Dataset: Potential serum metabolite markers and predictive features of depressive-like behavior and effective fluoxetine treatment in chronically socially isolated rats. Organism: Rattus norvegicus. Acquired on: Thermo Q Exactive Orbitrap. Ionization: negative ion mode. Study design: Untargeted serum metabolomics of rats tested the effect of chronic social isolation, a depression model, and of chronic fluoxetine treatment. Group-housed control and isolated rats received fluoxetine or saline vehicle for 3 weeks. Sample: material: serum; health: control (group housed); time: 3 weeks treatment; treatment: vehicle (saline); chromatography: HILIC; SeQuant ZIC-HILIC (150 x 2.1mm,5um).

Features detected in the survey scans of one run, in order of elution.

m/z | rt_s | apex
146.0623 | 209 | 1.9e5
142.0519 | 209 | 1.7e5
412.1169 | 209 | 1.6e5
159.0673 | 209 | 1.6e5
174.0779 | 209 | 1.4e5
203.0571 | 209 | 1.2e5
205.0722 | 209 | 1.1e5
163.0622 | 209 | 1.1e5
113.0258 | 209 | 1.0e5
403.1970 | 209 | 1.0e5
147.0674 | 209 | 9.1e4
231.9319 | 209 | 8.9e4
154.0157 | 209 | 8.6e4
175.0620 | 209 | 8.5e4
339.1995 | 209 | 8.4e4
105.0205 | 209 | 7.6e4
306.1016 | 209 | 7.6e4
198.0234 | 209 | 6.8e4
173.0828 | 209 | 6.3e4
177.0413 | 209 | 6.0e4
99.9267 | 209 | 4.0e4
115.0414 | 212 | 4.3e5
230.9975 | 212 | 3.8e5
79.9570 | 212 | 3.7e5
171.9837 | 212 | 3.0e5
73.0296 | 212 | 2.6e5
255.9923 | 212 | 2.5e5
100.9346 | 212 | 2.4e5
345.1549 | 212 | 2.3e5
201.0231 | 212 | 2.1e5
101.0255 | 212 | 2.1e5
83.0254 | 212 | 2.0e5
453.1764 | 212 | 1.9e5
89.0023 | 212 | 1.7e5
325.1842 | 212 | 1.5e5
120.9025 | 212 | 1.2e5
688.9378 | 212 | 1.2e5
158.0832 | 212 | 1.2e5
89.0340 | 212 | 1.1e5
311.1686 | 212 | 1.1e5
